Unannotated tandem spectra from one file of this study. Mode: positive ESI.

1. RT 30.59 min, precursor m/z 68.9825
40.4959(56)  41.0379(100)  42.0352(56)

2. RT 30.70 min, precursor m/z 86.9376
40.9697(12)  43.0178(5)  53.9377(18)  55.9333(8)  56.0798(4)  56.9410(13)  58.9394(3)  69.9346(100)  69.9604(3)  75.9484(5)

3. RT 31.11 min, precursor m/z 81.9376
40.9877(100)  41.0177(3)

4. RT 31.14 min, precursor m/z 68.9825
41.0257(51)  41.0382(21)  42.0350(5)  42.1975(12)  52.9390(100)  68.9795(20)

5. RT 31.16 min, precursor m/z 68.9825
41.0394(71)  42.0338(41)  42.9572(88)  65.9629(100)

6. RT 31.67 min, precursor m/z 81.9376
41.0387(100)  54.0337(67)  67.9492(34)  79.0550(15)

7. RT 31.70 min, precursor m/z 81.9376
55.9340(100)

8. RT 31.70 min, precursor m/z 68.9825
41.0390(100)  41.0600(5)  42.0338(34)

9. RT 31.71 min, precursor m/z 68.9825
41.0398(100)  41.0668(3)  42.0329(20)  68.9821(4)

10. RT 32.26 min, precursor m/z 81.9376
41.0385(100)  77.0371(20)

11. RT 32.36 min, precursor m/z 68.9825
40.4953(81)  41.0400(18)  42.0341(100)  42.0600(4)  42.0858(8)  44.5914(6)  52.5295(7)

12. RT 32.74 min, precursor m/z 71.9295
42.0339(79)  42.1734(12)  44.0500(100)  45.5011(5)  55.0544(34)  55.3504(5)  55.9349(38)  55.9581(75)  56.0510(13)  57.0583(23)  70.0637(13)  71.9288(8)

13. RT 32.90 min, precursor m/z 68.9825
40.4946(15)  42.0345(100)  51.9401(16)  53.0376(42)  53.0692(2)

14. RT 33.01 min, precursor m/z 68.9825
41.0393(38)  42.0347(100)  42.0603(3)

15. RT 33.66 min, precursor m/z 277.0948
113.8693(3)  127.1494(4)  132.8989(4)  149.0915(8)  152.9023(19)  157.8708(6)  158.8864(12)  183.8868(11)  187.0906(5)  203.8382(33)  205.8038(3)  227.8858(10)  231.1321(22)  235.1691(10)  244.9945(34)  259.1075(14)  259.9485(17)  277.0932(100)

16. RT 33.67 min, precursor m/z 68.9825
40.4942(100)  41.0022(5)  42.0425(46)

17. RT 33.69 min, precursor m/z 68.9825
41.0401(15)  42.0339(100)  52.7506(28)  55.9342(9)

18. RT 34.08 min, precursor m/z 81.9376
42.0326(100)  67.9488(30)

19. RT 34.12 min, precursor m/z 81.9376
41.0264(48)  53.9393(49)  55.9355(80)  67.0413(100)  67.0571(18)  80.0125(6)

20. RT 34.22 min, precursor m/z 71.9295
42.0354(42)  42.0568(2)  44.0501(100)  55.9344(68)  55.9565(29)  56.0508(15)  57.0574(8)  68.5258(3)  71.9295(53)

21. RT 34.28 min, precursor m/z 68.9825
40.4937(20)  40.8465(11)  41.0166(52)  41.0393(100)  41.0714(4)  42.0352(3)  42.2519(3)  52.9391(34)  68.9809(5)

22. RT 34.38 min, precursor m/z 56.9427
54.0349(6)  56.9424(100)

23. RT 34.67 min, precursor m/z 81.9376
79.0547(67)  79.9420(100)

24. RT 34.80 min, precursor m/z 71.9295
42.0352(53)  44.0501(100)  55.0548(52)  55.9356(21)  55.9577(32)  56.0500(95)  56.0798(6)  56.9649(13)  57.0576(17)  71.9298(53)

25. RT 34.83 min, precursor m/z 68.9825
41.2498(31)  42.0374(9)  52.9398(100)  52.9662(6)  56.9344(5)

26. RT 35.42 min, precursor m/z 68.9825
41.0391(100)  42.0344(83)  52.9386(13)

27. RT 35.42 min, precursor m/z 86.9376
41.0383(43)  42.9669(3)  43.0122(25)  53.9388(32)  53.9595(2)  55.9319(22)  56.9414(11)  68.9826(30)  69.9357(100)  70.9404(37)

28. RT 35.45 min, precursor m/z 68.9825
42.0331(100)  65.9657(51)  68.9821(70)

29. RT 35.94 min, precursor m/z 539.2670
45.0477(2)  84.9597(5)  121.0505(9)  121.0929(1)  239.0898(10)  243.0072(7)  275.9185(3)  363.1083(6)  371.1688(2)  453.7985(1)  461.2141(2)  480.9370(1)  482.2489(4)  519.8718(2)  539.2665(100)

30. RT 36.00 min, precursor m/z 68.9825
41.0365(17)  41.7897(4)  42.0344(100)  42.0565(3)  65.9650(62)

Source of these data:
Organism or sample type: Homo sapiens
Mass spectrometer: 6545 Q-TOF LC/MS
Project: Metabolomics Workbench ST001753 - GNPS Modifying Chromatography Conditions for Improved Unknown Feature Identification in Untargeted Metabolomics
